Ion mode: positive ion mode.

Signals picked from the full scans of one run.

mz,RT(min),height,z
494.773,2.65,3.8e3,-
650.332,2.65,3.0e3,3
488.755,2.65,2.8e3,-
391.005,2.65,1.0e4,-
488.001,2.65,8.5e3,2
236.070,2.65,3.9e3,-
497.736,2.65,2.2e3,-
145.002,2.65,2.1e3,-
325.673,2.66,6.2e3,3
409.179,2.66,3.5e3,-
177.137,2.66,3.4e3,-
371.225,2.67,1.3e4,-
593.906,2.67,7.5e3,-
594.108,2.67,6.1e3,-
593.706,2.67,5.1e3,-
594.307,2.67,4.3e3,-
362.237,2.67,3.9e3,-
742.129,2.67,3.5e3,-
594.507,2.67,2.0e3,-
519.765,2.67,4.3e3,2
666.842,2.68,2.8e3,2
282.903,2.68,2.7e3,-
699.104,2.68,2.7e3,2
699.354,2.68,3.6e3,2
493.748,2.68,3.6e3,2
494.003,2.68,3.5e3,-
657.994,2.68,2.7e3,3
658.322,2.68,2.5e3,-
124.086,2.68,2.5e3,-
336.194,2.69,4.6e3,-
344.691,2.69,3.3e3,-
377.145,2.69,3.1e3,-
543.617,2.69,1.3e4,3
417.452,2.69,3.5e3,2
446.237,2.69,2.7e3,2
273.190,2.69,2.5e3,-
556.601,2.69,2.3e3,3
814.924,2.69,2.1e3,2
272.183,2.70,1.4e4,-
215.125,2.70,1.0e4,-
328.157,2.70,4.9e3,2
218.974,2.70,4.4e3,-
353.076,2.70,2.5e3,-
219.108,2.70,2.5e3,-
417.705,2.70,2.4e3,-
229.139,2.70,2.4e3,-
758.776,2.70,8.4e3,-
183.557,2.70,3.1e3,-
787.369,2.70,2.3e3,2
373.844,2.70,2.2e3,3
777.884,2.71,1.3e4,2
147.091,2.71,1.3e4,1
541.285,2.71,1.3e4,2
758.967,2.71,1.2e4,-
777.634,2.71,7.8e3,2
759.372,2.71,7.0e3,-
948.458,2.71,5.9e3,-
330.204,2.71,5.1e3,-
758.576,2.71,3.9e3,-
759.574,2.71,3.7e3,-
766.563,2.71,3.1e3,-
766.756,2.71,2.6e3,-
207.123,2.71,2.6e3,-
787.615,2.71,2.3e3,-
758.977,2.71,1.2e4,-
759.171,2.71,1.0e4,-
461.267,2.71,2.5e3,-
766.358,2.71,2.1e3,-
461.012,2.71,2.1e3,-
948.211,2.72,5.0e3,-
749.372,2.72,5.2e3,2
749.627,2.72,4.9e3,-
749.121,2.72,3.2e3,-
698.375,2.72,2.6e3,2
682.675,2.72,2.4e3,-
632.828,2.72,2.0e3,2
511.506,2.73,1.4e4,2
681.672,2.73,7.8e3,3
573.303,2.73,5.1e3,2
622.073,2.73,4.4e3,-
465.922,2.73,4.2e3,-
512.258,2.73,3.6e3,-
498.062,2.73,3.4e3,-
520.992,2.73,3.1e3,-
497.858,2.73,2.5e3,-
195.958,2.73,2.2e3,-
622.318,2.73,4.9e3,-
521.246,2.73,3.1e3,-
274.965,2.73,2.5e3,-
239.966,2.74,7.5e3,-
622.810,2.74,2.9e3,-
491.938,2.74,2.7e3,3
949.210,2.74,2.6e3,-
591.811,2.74,2.0e3,-
282.473,2.74,1.1e4,-
637.312,2.74,6.9e3,3
948.711,2.74,5.8e3,1
394.872,2.74,4.9e3,3
447.564,2.74,4.1e3,3
487.726,2.74,3.4e3,2
